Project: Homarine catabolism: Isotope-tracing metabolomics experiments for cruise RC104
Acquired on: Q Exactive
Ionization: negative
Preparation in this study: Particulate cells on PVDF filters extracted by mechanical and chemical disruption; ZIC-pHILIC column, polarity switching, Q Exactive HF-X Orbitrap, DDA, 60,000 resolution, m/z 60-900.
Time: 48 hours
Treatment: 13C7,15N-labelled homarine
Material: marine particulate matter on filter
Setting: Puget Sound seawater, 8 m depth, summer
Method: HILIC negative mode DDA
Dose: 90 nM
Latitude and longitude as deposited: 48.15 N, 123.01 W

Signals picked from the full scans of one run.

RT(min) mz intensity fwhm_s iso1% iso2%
2.28 330.2030 2.8e4 22 - -
2.28 165.0910 2.8e4 8 - -
2.28 297.0280 2.6e4 11 - -
2.28 291.1081 1.7e4 7 - -
2.28 93.0176 1.5e4 17 - -
2.28 216.0808 1.2e4 8 - -
2.30 214.1438 8.7e4 7 - -
2.30 211.2792 3.8e4 5 - -
2.30 135.0439 3.7e4 11 - -
2.30 147.0651 3.1e4 9 - -
2.30 431.1736 3.1e4 11 - -
2.30 74.9894 2.5e4 15 - -
2.30 273.0646 1.8e4 5 - -
2.30 327.1344 1.2e4 10 - -
2.32 363.1292 4.4e4 10 - -
2.32 149.0960 4.2e4 8 - -
2.32 187.0602 4.1e4 17 - -
2.32 215.1394 3.6e4 12 - -
2.32 109.0645 3.5e4 9 - -
2.32 111.0802 1.4e4 15 - -
2.32 353.1600 1.3e4 23 - -
2.34 173.1172 7.2e4 7 - -
2.34 225.1601 7.1e4 11 - -
2.34 146.0235 3.1e4 39 - -
2.34 211.0967 2.9e4 11 - -
2.34 107.9328 2.3e4 32 - -
2.34 261.1240 1.9e4 5 - -
2.34 113.0594 1.4e4 35 - -
2.37 351.1291 1.0e5 7 - -
2.37 293.1502 8.3e4 7 - -
2.37 227.1395 6.0e4 8 - -
2.37 217.1073 4.2e4 11 - -
2.37 127.0388 3.4e4 8 - -
2.37 212.0178 3.2e4 31 - -
2.37 316.1874 3.2e4 5 - -
2.37 286.1769 3.1e4 7 - -
2.37 238.1272 2.8e4 12 - -
2.37 381.1912 2.7e4 8 - -
2.37 93.0000 2.5e4 16 - -
2.37 245.1024 2.4e4 11 - -
2.37 229.0499 2.2e4 8 - -
2.37 97.0281 2.1e4 46 - -
2.37 99.0074 1.8e4 7 - -
2.37 123.0438 1.7e4 47 - -
2.37 180.0780 1.7e4 8 - -
2.37 165.0546 1.5e4 35 - -
2.37 387.2242 1.3e4 7 - -
2.37 87.0074 1.3e4 21 - -
2.39 171.0651 9.2e4 5 - -
2.39 115.0387 9.2e4 7 - -
2.39 143.0701 7.9e4 9 - -
2.39 199.0603 7.3e4 7 - -
2.39 339.1806 6.6e4 7 - -
2.39 341.1963 6.2e4 5 - -
2.39 183.0653 5.3e4 7 - -
2.39 179.0703 5.2e4 7 - -
2.39 185.0809 5.0e4 9 - -
2.39 158.0811 4.6e4 7 - -
2.39 383.2070 4.4e4 4 - -
2.39 343.1981 4.3e4 7 - -
2.39 272.1612 4.1e4 5 - -
2.39 135.0803 3.8e4 10 - -
2.39 151.0389 3.8e4 7 - -
2.39 199.0967 3.4e4 25 - -
2.39 255.1231 3.4e4 7 - -
2.39 167.0702 3.2e4 10 - -
2.39 163.0588 3.0e4 4 - -
2.39 187.0966 2.8e4 10 - -
2.39 227.0554 2.6e4 12 - -
2.39 159.0651 2.5e4 9 - -
2.39 259.0819 2.5e4 7 - -
2.39 243.0868 2.4e4 5 - -
2.39 241.1075 2.3e4 11 - -
2.39 139.0752 2.2e4 7 - -
2.39 355.1754 2.2e4 7 - -
2.39 83.0489 2.1e4 12 - -
2.39 357.2137 2.0e4 11 - -
2.39 137.0595 2.0e4 9 - -
2.39 321.1185 2.0e4 17 - -
2.39 379.1756 1.8e4 8 - -
2.39 239.1281 1.8e4 8 - -
2.39 217.0707 1.7e4 26 - -
2.39 277.1440 1.6e4 9 - -
2.39 169.0495 1.6e4 20 - -
2.39 239.0918 1.6e4 5 - -
2.39 297.1337 1.6e4 8 - -
2.39 243.1233 1.4e4 8 - -
2.39 103.0387 1.4e4 6 - -
2.39 161.0807 1.3e4 14 - -
2.39 129.0180 1.3e4 11 - -
2.41 245.0661 6.9e4 7 - -
2.41 231.1343 6.2e4 7 - -
2.41 203.0553 6.1e4 6 - -
2.41 153.0310 5.7e4 6 - -
2.41 455.1221 4.0e4 6 - -
2.41 215.0991 3.6e4 5 - -
2.41 180.0706 2.9e4 4 - -
2.41 207.1021 2.5e4 5 - -
2.41 127.0752 2.4e4 9 - -
2.41 173.0445 2.4e4 47 - -
2.41 188.0918 2.3e4 29 - -
2.41 97.0645 2.2e4 5 - -
2.41 92.0203 2.2e4 7 - -
2.41 153.0545 1.9e4 8 - -
2.41 151.0753 1.6e4 53 - -
2.41 204.1234 1.2e4 15 - -
2.43 145.0508 7.5e4 5 - -
2.43 121.0507 6.5e4 5 - -
2.43 133.0508 6.3e4 5 - -
2.43 120.0554 6.2e4 20 - -
2.43 105.0445 6.0e4 7 - -
2.43 148.0505 5.1e4 7 - -
2.43 107.0431 4.3e4 5 - -
2.43 125.0595 4.0e4 12 - -
2.43 118.0398 3.6e4 7 - -
2.43 122.0347 3.1e4 15 - -
2.43 124.0504 2.8e4 8 - -
2.43 101.0343 1.6e4 25 - -
2.46 186.1126 9.3e4 17 14 -
2.46 90.9699 7.8e4 39 - -
2.46 98.9544 5.4e4 23 - -
2.46 74.9924 4.5e4 30 - -
2.46 109.0093 3.8e4 12 - -
2.46 118.9407 2.7e4 52 - -
2.46 251.1283 2.1e4 11 - -
2.46 156.9953 2.0e4 29 - -
2.46 156.9420 1.8e4 24 - -
2.48 105.9346 4.8e4 69 - -
2.48 125.8990 3.2e4 93 - -
2.48 125.8978 2.4e4 105 - -
2.50 61.0166 6.4e4 11 - -
2.50 61.0029 1.6e4 49 - -
2.50 115.0055 1.2e4 64 - -
2.52 140.9643 2.5e4 52 - -
2.54 98.9654 3.5e4 33 - -
2.54 97.0644 1.2e4 5 - -
2.54 416.8407 1.2e4 5 - -
2.57 145.0507 5.7e4 7 - -
2.57 65.0132 5.0e4 17 - -
2.57 150.0661 3.9e4 21 - -
2.57 93.0080 2.0e4 7 - -
2.57 76.9867 1.8e4 13 - -
2.57 246.9292 1.7e4 26 - -
2.57 98.0345 1.6e4 11 - -
2.59 143.9144 1.6e4 23 - -
2.61 123.9007 6.9e4 232 - -
2.61 180.9570 2.4e4 32 - -
2.61 212.0253 1.8e4 25 - -
2.61 142.9563 1.3e4 23 - -
2.61 212.3612 1.2e4 15 - -
2.64 92.0240 6.2e4 23 - -
2.64 212.1308 3.5e4 44 - -
2.64 164.8988 1.6e4 30 - -
2.64 63.9912 1.4e4 19 - -
2.64 222.9140 1.2e4 22 - -
2.66 136.0504 4.0e4 8 - -
2.66 134.0347 4.0e4 12 - -
2.66 130.0397 3.6e4 12 - -
2.66 159.0664 2.9e4 15 - -
2.66 65.9972 2.7e4 20 - -
2.66 108.0554 2.4e4 24 - -
2.66 171.0663 2.3e4 8 - -
2.66 96.0077 2.2e4 33 - -
2.66 100.0390 2.0e4 10 - -
2.66 121.0394 2.0e4 22 - -
2.66 134.0711 1.6e4 9 - -
2.66 135.0551 1.5e4 13 - -
2.66 113.0343 1.2e4 21 - -
2.68 94.0284 3.7e4 28 - -
2.68 94.9916 1.4e4 8 - -
2.68 207.9441 1.2e4 21 - -
2.70 61.1149 8.0e4 6 - -
2.70 131.0350 5.8e4 15 - -
2.70 163.0614 5.1e4 9 - -
2.70 133.0506 5.1e4 5 - -
2.70 89.0230 3.9e4 75 - -
2.70 132.8666 3.0e4 17 - -
2.70 162.9018 2.3e4 32 - -
2.70 189.0767 1.7e4 15 - -
2.70 108.0190 1.7e4 19 - -
2.70 134.8637 1.5e4 76 - -
2.70 160.0141 1.2e4 41 - -
2.72 211.2792 3.7e4 15 - -
2.72 212.1322 3.0e4 7 - -
2.72 157.0103 1.7e4 11 - -
2.74 212.2361 3.7e4 18 - -
2.74 133.0857 1.9e4 22 - -
2.74 350.8694 1.4e4 49 - -
2.74 117.0180 1.4e4 15 - -
2.79 294.9030 5.8e4 79 - -
2.79 73.0281 3.1e4 52 - -
2.79 310.8772 2.5e4 21 - -
2.79 268.9238 1.2e4 48 - -
2.81 334.8956 4.1e4 58 - -
2.81 244.9052 2.9e4 83 - -
2.81 126.9859 2.3e4 37 - -
2.83 400.8670 2.8e4 46 - -
2.83 61.0081 1.3e4 13 - -
2.85 212.2384 1.5e4 9 - -
2.87 143.0337 4.3e4 29 - -
2.87 211.9111 4.2e4 15 - -
2.87 304.0781 2.3e4 25 - -
2.89 94.0365 1.3e4 17 - -
2.89 158.9334 1.2e4 25 - -
2.91 155.0158 1.6e4 17 - -
2.91 152.9852 1.4e4 29 - -
2.94 80.9154 3.3e4 103 - -
2.94 127.0024 2.5e4 28 - -
2.94 241.0824 2.2e4 33 - -
2.96 101.0230 1.8e4 29 - -
2.96 250.0362 1.6e4 85 - -
2.98 147.0663 3.1e4 12 - -
2.98 158.9548 1.7e4 7 - -
2.98 154.9974 1.3e4 34 - -
3.01 157.0107 1.5e4 36 - -
3.01 143.9143 1.4e4 15 - -
3.01 241.2165 1.3e4 9 - -
3.01 127.0500 1.2e4 38 - -
3.03 65.0131 4.4e4 12 - -
3.03 61.0254 1.7e4 110 - -
3.03 312.0106 1.5e4 43 - -
3.03 74.0234 1.3e4 37 - -
3.05 61.1149 9.7e4 37 - -
3.05 61.0167 5.9e4 9 - -
3.05 212.8740 4.8e4 41 - -
3.05 126.0377 2.7e4 30 - -
3.05 138.0660 2.6e4 32 - -
3.05 212.1238 1.4e4 11 - -
3.07 66.0084 2.3e4 21 - -
3.09 185.0445 1.7e4 17 - -
3.09 211.7864 1.4e4 37 - -
3.11 124.0003 2.3e4 63 - -
3.11 128.0340 1.5e4 60 - -
3.14 61.0167 8.6e4 7 - -
3.14 157.0508 2.3e4 8 - -
3.16 133.0493 4.5e4 25 - -
3.16 211.0663 1.5e4 12 - -
3.18 82.0284 6.2e4 29 - -
3.18 111.0550 4.9e4 7 - -
3.18 99.0186 4.9e4 12 - -
3.18 145.0506 4.7e4 6 - -
3.18 95.0237 3.5e4 32 - -
3.18 134.0711 2.1e4 23 - -
3.18 161.0080 1.9e4 34 - -
3.18 145.9824 1.2e4 42 - -
3.20 211.2786 4.9e4 11 - -
3.20 110.0346 3.5e4 24 - -
3.20 68.0128 3.0e4 24 - -
3.20 151.0058 1.6e4 37 - -
3.20 203.0552 1.3e4 6 - -
3.23 141.0001 7.6e4 42 - -
3.23 196.9096 2.0e4 18 - -
3.23 236.1242 1.3e4 42 - -
3.25 61.0166 6.3e4 15 - -
3.25 61.0168 3.3e4 7 - -
3.25 98.9654 2.7e4 51 - -
3.25 115.0055 1.2e4 16 - -
3.31 95.9843 1.3e4 14 - -
3.31 212.3617 1.2e4 21 - -
3.34 145.0507 9.9e4 7 - -
3.34 120.0554 9.4e4 8 - -
3.34 133.9904 9.3e4 22 - -
3.34 105.0444 8.4e4 8 - -
3.34 130.0398 6.5e4 8 - -
3.34 134.0347 6.2e4 9 - -
3.34 148.0504 5.7e4 9 - -
3.34 121.0506 5.7e4 9 - -
3.34 131.0350 5.4e4 17 - -
3.34 136.0504 5.2e4 8 - -
3.34 171.0661 5.0e4 13 - -
3.34 118.0397 4.7e4 8 - -
3.34 150.0661 4.3e4 9 - -
3.34 163.0615 4.3e4 9 - -
3.34 147.0664 4.0e4 9 - -
3.34 96.0553 3.9e4 9 - -
3.34 159.0658 3.7e4 12 - -
3.34 186.0774 3.3e4 13 - -
3.34 194.9049 3.2e4 85 - -
3.34 173.0820 3.1e4 9 - -
3.34 162.0661 2.9e4 16 - -
3.34 108.0553 2.7e4 38 - -
3.34 146.0711 2.4e4 15 - -
3.34 94.9124 2.3e4 26 - -
3.34 93.0080 2.3e4 28 - -
3.34 119.0601 1.8e4 13 - -
3.34 110.0427 1.4e4 16 - -
3.34 135.0551 1.4e4 9 - -
3.34 297.1525 1.2e4 40 - -
3.36 211.2786 4.5e4 18 - -
3.36 61.0034 1.7e4 47 - -
3.36 126.9037 1.3e4 45 - -
3.38 103.9975 1.4e4 46 - -
3.41 61.0167 8.2e4 7 - -
3.41 133.0507 5.2e4 9 - -
3.41 96.9342 2.5e4 25 - -
3.42 61.1153 4.8e4 6 - -
3.42 212.8760 2.8e4 8 - -
3.42 71.0125 2.4e4 50 - -
3.45 121.0281 4.8e4 22 - -
3.45 61.0035 1.5e4 25 - -
3.47 134.8934 1.2e4 45 - -
3.49 243.0174 1.8e4 10 - -
3.49 61.0036 1.5e4 10 - -
3.49 131.0701 1.5e4 27 - -
3.51 126.9516 2.7e4 32 - -
3.51 128.0340 1.4e4 42 - -
3.51 265.1571 1.2e4 30 - -
3.53 61.0360 5.4e4 9 - -
3.53 234.0693 4.6e4 30 - -
3.53 212.1223 2.2e4 46 - -
3.53 189.0763 1.2e4 25 - -
3.56 117.9273 3.9e4 47 - -
3.56 178.0169 3.7e4 29 - -
3.58 88.0390 4.3e4 91 - -
3.58 136.9901 4.2e4 22 - -
3.58 212.0185 3.0e4 17 - -
3.58 97.0393 2.9e4 41 - -
3.58 157.0506 2.0e4 14 - -
3.58 350.8696 1.9e4 10 - -
3.58 96.9104 1.7e4 18 - -
3.58 169.9276 1.6e4 32 - -
3.58 157.0094 1.2e4 20 - -
3.60 141.0002 8.0e4 43 - -
3.60 74.0234 1.3e4 35 - -
3.60 95.9843 1.3e4 18 - -
3.62 92.0240 7.8e4 16 - -
3.62 121.0506 5.7e4 9 - -
3.62 145.0508 5.7e4 12 - -
3.62 186.0775 3.0e4 10 - -
3.62 150.0661 2.8e4 12 - -
3.62 159.0655 2.5e4 25 - -
3.62 131.0350 2.4e4 18 - -
3.62 108.0190 1.9e4 13 - -
3.62 76.9867 1.8e4 17 - -
3.62 134.0711 1.8e4 11 - -
3.62 93.0080 1.6e4 10 - -
3.62 211.0663 1.6e4 37 - -
3.62 175.0615 1.5e4 13 - -
3.62 149.0454 1.3e4 17 - -
3.65 212.0267 1.7e4 31 - -
3.65 161.0444 1.4e4 27 - -
3.67 215.0551 5.2e4 29 - -
3.67 168.9983 3.2e4 20 - -
3.67 199.0967 1.2e4 8 - -
3.68 61.9980 3.4e4 46 - -
3.68 148.9231 3.4e4 12 - -
3.68 133.0507 2.8e4 11 - -
3.68 145.0130 1.4e4 16 - -
3.70 107.0431 3.2e4 9 - -
3.70 131.0701 1.6e4 9 - -
3.70 203.0553 1.6e4 36 - -
3.73 73.0281 4.7e4 114 - -
3.73 150.9211 3.7e4 23 - -
3.73 173.0444 2.7e4 38 - -
3.73 114.9328 1.8e4 56 - -
3.73 61.0256 1.5e4 33 - -
3.75 94.9124 1.6e4 24 - -
3.75 272.0182 1.6e4 71 - -
3.77 145.0858 1.3e4 30 - -
3.79 138.0184 3.1e4 23 - -
3.79 265.1570 1.5e4 31 - -
3.82 121.0282 3.4e4 52 - -
3.82 178.0261 1.3e4 9 - -
3.84 61.0167 8.9e4 13 - -
3.84 61.0363 2.9e4 23 - -
3.84 243.0175 1.8e4 17 - -
3.84 154.9462 1.5e4 80 - -
3.86 96.9869 1.4e4 12 - -
3.88 61.0038 1.3e4 16 - -
3.90 123.0268 2.1e4 22 - -
3.92 61.0167 5.3e4 5 - -
3.92 182.9303 1.3e4 35 - -
3.94 355.1868 1.2e4 38 - -
3.97 187.1078 4.8e4 46 - -
3.99 61.0169 5.6e4 9 - -
3.99 134.9719 1.2e4 13 - -
4.03 61.1149 9.6e4 11 - -
4.03 217.1185 4.6e4 36 - -
4.03 97.0281 1.4e4 26 - -
4.03 113.0343 1.4e4 92 - -
4.03 156.9420 1.2e4 32 - -
4.06 160.9714 2.1e4 39 - -
4.06 153.0545 1.7e4 34 - -
4.08 112.9702 1.5e4 10 - -
4.10 111.0186 6.2e4 28 - -
4.10 109.0645 1.9e4 26 - -
4.12 211.2773 6.3e4 6 - -
4.12 212.1306 4.6e4 18 - -
4.12 133.0504 2.1e4 6 - -
4.12 61.0024 1.9e4 54 - -
4.12 125.0595 1.4e4 38 - -
4.14 141.0002 9.6e4 52 - -
4.14 80.9154 3.9e4 55 - -
4.14 144.0735 2.0e4 36 - -
4.16 91.0207 5.3e4 193 - -
4.16 212.1227 2.3e4 49 - -
4.16 215.9928 1.7e4 73 - -
4.16 149.0596 1.4e4 48 - -
4.19 213.0111 2.4e4 29 - -
4.19 115.0023 1.6e4 18 - -
